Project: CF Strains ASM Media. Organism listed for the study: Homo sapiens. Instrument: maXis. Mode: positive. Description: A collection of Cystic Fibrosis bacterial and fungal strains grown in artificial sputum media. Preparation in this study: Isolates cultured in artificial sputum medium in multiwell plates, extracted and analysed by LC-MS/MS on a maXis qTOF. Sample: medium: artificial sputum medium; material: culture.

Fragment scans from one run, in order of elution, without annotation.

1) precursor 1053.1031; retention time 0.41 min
168.011; 50
175.117; 129
185.038; 81
922.012; 1000
923.008; 330
924.021; 68

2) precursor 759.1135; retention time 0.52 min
121.065; 394
122.067; 98
138.092; 235
166.933; 68
182.078; 101
336.010; 62
415.997; 90
461.103; 79
538.168; 75
540.022; 52
622.029; 1000
622.974; 52
623.027; 121
632.118; 73

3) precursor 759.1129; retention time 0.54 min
103.071; 65
121.066; 288
122.067; 67
138.091; 180
430.919; 63
455.032; 54
622.028; 1000
623.035; 177

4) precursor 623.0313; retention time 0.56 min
269.940; 82
274.932; 89
289.941; 109
331.952; 86
351.964; 109
353.955; 108
373.965; 117
393.969; 304
413.973; 148
415.974; 86
455.988; 273
475.991; 245
477.989; 351
478.987; 82
540.006; 850
541.006; 132
558.016; 440
623.031; 1000

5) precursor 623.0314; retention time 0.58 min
248.983; 104
289.941; 110
290.927; 133
291.938; 94
311.945; 113
331.952; 319
393.969; 356
413.978; 204
415.973; 151
433.986; 92
455.986; 221
475.994; 304
477.990; 700
540.009; 1000
541.004; 136
558.015; 429
602.010; 96
623.032; 860

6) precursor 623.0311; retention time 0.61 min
125.992; 143
287.950; 124
288.935; 101
289.941; 142
290.922; 114
351.964; 138
373.964; 120
393.970; 266
395.963; 101
413.976; 264
415.973; 101
455.989; 249
475.991; 271
477.988; 546
540.008; 1000
541.004; 160
558.017; 654
623.032; 944

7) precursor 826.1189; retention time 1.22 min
112.052; 57
132.080; 74
146.970; 65
188.068; 180
189.074; 123
201.065; 58
205.098; 293
206.102; 144
210.195; 76
227.078; 61
265.035; 59
430.151; 60
468.052; 77
599.767; 68
622.028; 1000
622.132; 59
623.028; 130
624.043; 73

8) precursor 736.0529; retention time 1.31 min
115.034; 131
180.905; 82
205.099; 114
274.088; 141
329.178; 124
331.125; 102
388.245; 126
412.759; 141
425.066; 121
460.953; 116
557.757; 99
590.398; 92
613.446; 99
615.940; 124
644.011; 1000
645.027; 332
645.487; 116
653.313; 97

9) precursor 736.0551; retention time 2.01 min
115.038; 192
249.063; 102
285.106; 154
387.251; 95
438.849; 112
485.404; 108
494.791; 120
550.944; 142
568.926; 118
570.990; 95
605.986; 110
607.832; 118
643.605; 108
644.011; 1000
644.078; 99
645.024; 190
646.004; 95
648.567; 106

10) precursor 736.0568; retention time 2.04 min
115.037; 121
211.066; 100
238.960; 106
249.057; 96
265.031; 119
349.953; 121
503.098; 86
523.977; 98
532.117; 90
538.297; 117
544.662; 117
549.614; 110
596.714; 100
640.995; 115
644.011; 1000
644.097; 88
645.012; 237
648.141; 100

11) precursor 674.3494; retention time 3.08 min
71.993; 97
129.110; 86
147.079; 111
171.077; 114
211.129; 86
227.102; 101
244.129; 1000
245.136; 91
254.152; 89
262.130; 164
263.129; 93
268.165; 90
297.211; 86
376.132; 88
431.247; 93
448.230; 91
457.163; 96
504.246; 139

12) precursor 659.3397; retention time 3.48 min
103.059; 52
112.047; 53
116.089; 53
171.117; 93
217.135; 199
245.113; 1000
246.117; 168
247.120; 67
268.167; 174
269.168; 58
273.153; 67
387.235; 76
388.241; 64
392.178; 93
463.967; 53
486.254; 67
489.234; 130
490.236; 71

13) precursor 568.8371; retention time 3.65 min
84.082; 54
86.097; 45
104.054; 45
133.063; 54
159.073; 42
213.083; 86
226.123; 59
228.073; 42
228.171; 106
230.113; 1000
231.116; 255
232.123; 53
339.204; 102
424.075; 42
440.245; 42
468.243; 163
526.516; 49
567.324; 65

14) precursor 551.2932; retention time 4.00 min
111.046; 168
128.092; 166
147.115; 211
159.088; 171
193.955; 171
213.087; 337
217.132; 187
230.114; 1000
235.143; 226
246.124; 166
263.135; 184
337.225; 308
360.195; 345
365.218; 232
371.197; 192
423.826; 179
439.449; 174
451.245; 168

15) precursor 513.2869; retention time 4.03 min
120.082; 199
171.151; 234
193.997; 107
199.111; 102
199.143; 132
214.141; 100
226.160; 102
227.102; 136
228.982; 120
245.113; 1000
246.119; 265
314.180; 108
342.186; 223
355.158; 131
427.275; 205
455.267; 237
472.289; 213
473.292; 131

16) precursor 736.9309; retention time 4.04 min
115.043; 84
171.198; 89
213.122; 286
214.129; 162
246.111; 69
312.205; 94
352.845; 66
403.751; 74
444.325; 68
515.742; 74
533.847; 67
553.840; 74
562.146; 66
644.011; 1000
645.013; 349
646.011; 80
659.328; 82
734.161; 80

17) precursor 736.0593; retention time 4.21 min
115.036; 134
172.059; 67
213.130; 83
217.080; 61
223.132; 74
228.124; 68
312.193; 77
376.174; 67
381.382; 68
421.206; 80
469.446; 61
488.233; 73
546.101; 61
637.226; 62
644.010; 1000
645.015; 141
645.118; 83
646.023; 70

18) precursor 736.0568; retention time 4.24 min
115.038; 78
131.085; 55
173.127; 63
182.086; 53
190.135; 49
213.125; 100
223.138; 45
376.223; 58
380.164; 60
465.235; 59
641.267; 52
644.011; 1000
644.079; 84
645.006; 137
646.029; 49
659.067; 53
664.068; 56
691.265; 45

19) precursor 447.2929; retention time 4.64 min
105.071; 104
113.064; 96
118.064; 94
144.124; 139
158.060; 147
162.038; 106
183.115; 139
188.958; 181
224.941; 139
237.077; 100
256.965; 120
258.912; 106
259.069; 118
281.003; 114
291.007; 112
334.132; 100
368.992; 135
447.292; 1000

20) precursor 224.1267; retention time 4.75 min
92.903; 103
102.038; 116
106.026; 72
107.050; 79
116.922; 77
125.037; 59
127.061; 117
128.049; 134
138.929; 116
152.055; 141
152.941; 53
153.046; 187
171.055; 94
179.061; 1000
180.063; 138
180.094; 94
207.053; 191
207.114; 97

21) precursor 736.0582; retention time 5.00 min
112.098; 106
115.034; 148
187.151; 117
218.871; 95
231.073; 118
286.037; 113
310.758; 95
347.203; 97
430.189; 97
552.017; 107
591.747; 98
625.111; 144
630.331; 106
644.011; 1000
645.016; 148
649.793; 106
667.002; 109
712.839; 97

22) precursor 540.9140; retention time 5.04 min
153.000; 406
182.073; 189
200.957; 202
202.949; 146
210.069; 427
299.109; 145
352.948; 798
353.947; 157
354.945; 707
355.949; 126
379.032; 771
380.038; 249
381.032; 1000
381.070; 172
382.030; 189
444.926; 131
538.917; 176
540.912; 696

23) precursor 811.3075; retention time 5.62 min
136.078; 88
219.077; 62
228.900; 74
322.994; 66
409.162; 66
410.170; 127
425.137; 1000
426.143; 351
427.134; 231
428.145; 96
437.052; 61
493.122; 80
545.099; 62
620.998; 73
692.861; 67
719.100; 68
721.068; 61
751.009; 66

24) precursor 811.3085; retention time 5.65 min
171.104; 74
259.322; 91
297.123; 74
301.000; 122
409.160; 154
423.246; 74
425.134; 1000
425.195; 197
426.137; 412
427.135; 157
428.135; 91
455.852; 84
494.058; 91
518.324; 86
604.158; 76
648.138; 88
753.097; 74
769.039; 96

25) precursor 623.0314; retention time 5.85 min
168.001; 81
287.943; 94
331.956; 191
333.949; 100
351.966; 97
353.954; 99
391.979; 82
393.971; 222
414.966; 80
415.973; 286
455.982; 114
457.978; 104
475.995; 228
477.991; 318
540.007; 935
541.003; 151
558.021; 301
623.030; 1000

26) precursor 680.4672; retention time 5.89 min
97.066; 299
234.172; 143
253.025; 213
302.886; 186
326.806; 176
410.042; 189
419.141; 169
496.977; 189
549.153; 209
560.427; 156
567.054; 136
615.792; 153
617.703; 156
622.029; 149
629.133; 199
662.553; 163
678.520; 133
680.462; 1000

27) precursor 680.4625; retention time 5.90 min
104.062; 364
141.050; 272
164.918; 302
197.119; 292
204.087; 297
244.961; 302
315.034; 236
408.980; 262
437.206; 338
442.944; 292
453.202; 262
476.780; 364
502.983; 328
520.933; 400
615.995; 267
622.042; 446
625.017; 282
680.460; 1000

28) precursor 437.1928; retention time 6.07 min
117.038; 60
141.012; 50
150.900; 47
168.011; 54
184.128; 47
229.077; 44
243.021; 49
251.066; 51
271.937; 53
302.201; 46
303.120; 182
308.918; 44
311.211; 44
322.915; 48
343.189; 44
348.252; 42
407.175; 46
437.193; 1000

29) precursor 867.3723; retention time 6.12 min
437.189; 64
438.198; 60
453.166; 1000
454.170; 297
455.168; 170

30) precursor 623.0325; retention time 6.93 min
125.991; 110
283.020; 95
291.937; 116
291.941; 111
331.953; 130
332.950; 80
353.959; 77
373.970; 75
393.970; 178
413.978; 91
455.986; 206
475.997; 85
477.989; 356
540.005; 744
541.007; 92
558.016; 287
559.017; 141
623.032; 1000

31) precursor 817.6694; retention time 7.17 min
86.095; 101
101.069; 107
158.910; 118
184.073; 1000
185.073; 148
205.119; 113
265.271; 99
267.133; 130
274.088; 113
277.213; 113
372.168; 109
374.942; 103
390.190; 111
478.270; 111
490.075; 133
494.393; 114
536.237; 101
780.968; 98

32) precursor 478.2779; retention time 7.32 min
79.055; 91
85.098; 83
98.983; 88
109.103; 123
124.999; 84
168.106; 102
201.107; 89
253.044; 102
263.203; 96
267.038; 92
284.100; 100
310.308; 344
341.303; 1000
342.313; 94
386.184; 81
391.357; 104
399.298; 88
478.277; 250

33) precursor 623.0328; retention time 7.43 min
270.003; 143
292.924; 99
331.951; 218
352.939; 124
353.955; 198
371.962; 116
391.976; 92
393.970; 271
394.956; 93
415.971; 137
455.989; 112
475.993; 287
477.991; 285
540.004; 1000
541.005; 106
558.013; 481
559.025; 111
623.031; 868

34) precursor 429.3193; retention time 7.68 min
119.103; 98
121.103; 73
135.057; 64
135.082; 77
144.117; 104
184.077; 61
200.077; 64
200.924; 69
201.091; 68
202.083; 74
214.092; 69
250.172; 72
274.217; 68
327.029; 64
339.216; 65
355.145; 70
410.308; 61
429.318; 1000

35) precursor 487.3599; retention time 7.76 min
105.068; 73
135.087; 131
183.034; 75
191.142; 85
208.995; 80
210.120; 73
270.130; 82
276.152; 92
283.112; 105
285.186; 99
289.256; 76
311.196; 85
317.193; 114
338.187; 78
446.981; 82
448.289; 78
485.338; 117
487.359; 1000

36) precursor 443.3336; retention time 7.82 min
95.085; 100
109.065; 96
114.102; 75
123.115; 88
138.989; 80
239.242; 108
242.287; 111
245.108; 77
254.137; 89
281.169; 78
281.259; 80
283.269; 107
302.070; 116
340.321; 136
379.304; 88
390.984; 88
399.302; 88
443.332; 1000

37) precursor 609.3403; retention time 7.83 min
109.100; 92
133.084; 87
136.117; 95
154.983; 93
155.100; 96
160.949; 85
175.097; 91
184.074; 121
282.280; 140
286.124; 84
301.145; 103
306.150; 99
310.264; 84
340.190; 98
425.393; 115
467.370; 102
469.400; 100
609.335; 1000

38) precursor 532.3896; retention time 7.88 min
108.083; 246
115.036; 241
115.074; 254
117.092; 336
132.105; 379
157.124; 267
175.132; 392
191.104; 259
193.137; 259
204.164; 332
237.165; 254
239.092; 298
264.159; 263
308.949; 293
331.249; 293
334.189; 276
404.974; 263
532.393; 1000

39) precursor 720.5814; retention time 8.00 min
125.003; 146
184.074; 1000
185.074; 181
239.230; 153
282.277; 215
341.320; 124
421.280; 210
462.354; 117
484.244; 131
500.209; 131
502.505; 167
517.246; 131
525.133; 129
548.505; 126
576.503; 284
577.517; 372
578.526; 246
660.395; 124

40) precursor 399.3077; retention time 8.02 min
98.022; 129
111.113; 132
135.119; 98
155.992; 106
184.071; 66
205.019; 64
264.265; 100
264.288; 60
273.259; 79
298.267; 159
303.118; 93
312.720; 123
327.076; 78
333.252; 96
389.315; 125
394.987; 83
397.233; 87
399.306; 1000

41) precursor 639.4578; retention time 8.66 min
108.085; 172
116.075; 140
117.095; 208
166.130; 190
186.122; 145
204.154; 170
215.155; 140
233.180; 156
253.190; 154
282.271; 145
313.216; 136
360.255; 147
367.268; 143
396.091; 136
519.700; 140
581.248; 1000
582.250; 251
637.310; 849

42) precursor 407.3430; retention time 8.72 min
82.065; 112
97.084; 95
124.996; 111
152.065; 97
154.983; 88
167.069; 124
182.083; 181
184.073; 471
185.075; 112
196.108; 128
243.936; 104
253.038; 109
264.301; 95
265.279; 111
279.186; 98
280.260; 88
405.354; 111
407.339; 1000

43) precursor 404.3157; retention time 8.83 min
97.002; 218
109.101; 274
113.064; 246
120.079; 1000
125.000; 347
135.094; 238
148.074; 222
149.949; 270
178.157; 266
182.085; 524
184.076; 512
195.090; 311
213.943; 214
214.051; 246
218.107; 206
264.268; 226
266.271; 206
344.250; 270

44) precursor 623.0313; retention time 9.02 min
125.991; 93
184.073; 158
246.932; 93
290.927; 112
331.947; 111
393.967; 163
413.977; 228
415.973; 125
416.964; 112
455.980; 191
457.982; 91
475.990; 100
477.992; 314
540.004; 1000
541.006; 151
558.016; 206
559.023; 116
623.033; 746

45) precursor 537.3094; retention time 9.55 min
187.123; 23
203.176; 26
235.134; 25
256.261; 35
257.264; 23
264.268; 27
282.279; 150
282.314; 28
283.276; 31
284.294; 37
299.300; 27
311.298; 23
325.270; 25
360.179; 37
371.162; 23
424.268; 24
535.290; 24
537.310; 1000

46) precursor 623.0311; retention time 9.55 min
190.977; 111
268.916; 97
289.939; 136
290.927; 154
331.952; 156
391.974; 112
393.970; 166
413.977; 97
415.968; 174
455.992; 192
457.983; 116
475.994; 200
477.993; 404
478.985; 187
540.004; 1000
541.012; 166
558.019; 190
623.032; 996

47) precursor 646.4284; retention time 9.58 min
195.134; 70
234.148; 104
235.155; 95
241.110; 90
262.142; 143
281.154; 129
362.160; 88
375.296; 72
422.173; 100
474.283; 168
534.302; 95
586.405; 211
587.413; 147
589.364; 72
590.384; 72
618.419; 106
644.417; 86
646.427; 1000

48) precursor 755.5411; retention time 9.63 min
99.082; 208
115.082; 200
117.091; 334
175.131; 375
184.073; 1000
186.123; 532
207.140; 203
215.143; 296
273.180; 244
349.263; 195
380.168; 326
436.228; 186
538.487; 186
621.409; 227
659.574; 189
751.441; 301
752.471; 296
753.523; 230

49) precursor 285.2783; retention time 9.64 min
97.072; 126
130.067; 263
132.043; 114
133.053; 118
146.060; 261
147.068; 196
161.939; 114
172.074; 145
175.060; 829
186.055; 1000
187.060; 196
188.070; 273
189.078; 193
200.073; 165
202.086; 110
217.180; 122
233.898; 126
241.267; 112

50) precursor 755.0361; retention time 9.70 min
115.079; 143
175.134; 166
177.121; 281
184.075; 1000
186.124; 146
187.126; 263
233.171; 260
253.095; 137
273.193; 204
273.694; 135
436.228; 208
471.266; 135
516.315; 135
599.504; 166
615.523; 135
671.455; 137
679.476; 147
697.467; 158

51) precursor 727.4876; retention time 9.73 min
179.145; 267
184.074; 1000
277.215; 341
291.207; 223
306.171; 328
361.208; 574
366.191; 228
388.244; 328
544.491; 354
560.393; 238
563.374; 228
589.483; 536
590.482; 292
606.549; 297
666.483; 379
685.434; 557
725.559; 223
727.480; 595

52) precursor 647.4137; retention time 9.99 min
50.974; 171
123.904; 138
162.132; 143
217.931; 128
235.132; 166
242.114; 140
259.223; 140
264.271; 373
265.274; 154
275.192; 171
276.113; 135
324.353; 135
339.212; 145
433.258; 138
587.391; 200
645.485; 689
645.608; 185
647.416; 1000

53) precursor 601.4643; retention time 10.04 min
90.978; 106
97.096; 116
111.042; 103
178.906; 112
189.133; 112
211.089; 122
219.203; 108
281.246; 105
302.135; 106
307.184; 122
359.225; 116
364.337; 105
387.263; 110
398.289; 129
473.299; 105
539.520; 106
599.434; 141
601.463; 1000

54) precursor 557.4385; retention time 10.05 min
82.943; 73
120.086; 76
125.135; 64
145.109; 75
165.084; 66
190.179; 86
237.117; 77
268.258; 66
284.814; 64
287.282; 66
300.294; 76
307.108; 69
311.296; 94
391.067; 66
513.456; 69
538.538; 80
555.551; 98
557.438; 1000

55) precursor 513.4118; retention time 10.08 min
84.087; 26
123.040; 25
125.061; 27
137.135; 25
228.236; 22
230.153; 24
256.268; 22
283.259; 35
324.253; 27
354.823; 31
408.808; 22
431.287; 24
431.505; 27
438.396; 22
446.327; 22
490.754; 26
511.363; 26
513.412; 1000

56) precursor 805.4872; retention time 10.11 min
175.128; 197
184.073; 646
219.174; 178
283.998; 224
377.228; 170
415.173; 829
416.176; 449
471.236; 1000
472.244; 396
472.278; 193
527.301; 949
528.303; 465
529.311; 176
563.223; 250
581.236; 176
619.289; 361
620.291; 140
787.482; 140

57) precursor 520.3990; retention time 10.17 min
121.099; 126
149.094; 256
163.109; 126
190.123; 166
191.106; 357
208.135; 191
219.102; 138
220.105; 295
250.144; 1000
251.145; 384
254.286; 148
277.065; 109
278.136; 154
296.148; 521
408.278; 293
409.283; 133
461.261; 119
520.400; 691

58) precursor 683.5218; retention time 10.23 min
87.042; 91
88.046; 121
127.039; 96
157.121; 197
241.140; 96
244.137; 127
262.140; 209
290.136; 135
291.143; 93
306.137; 206
308.149; 1000
309.151; 172
382.216; 217
399.242; 101
500.249; 94
523.481; 136
533.916; 94
679.469; 111

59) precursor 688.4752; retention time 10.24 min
251.091; 217
280.158; 36
290.138; 83
306.130; 42
308.152; 116
309.153; 71
364.215; 38
516.327; 106
549.486; 80
574.333; 36
576.350; 87
577.347; 39
628.452; 171
629.457; 83
630.460; 68
632.453; 38
686.459; 126
688.474; 1000

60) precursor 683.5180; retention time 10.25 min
200.097; 130
216.133; 121
220.246; 106
244.132; 155
251.091; 147
262.145; 236
263.145; 187
288.119; 127
290.137; 272
306.134; 168
308.149; 1000
309.154; 137
324.143; 106
364.210; 103
382.221; 102
626.437; 164
628.453; 129
681.412; 130
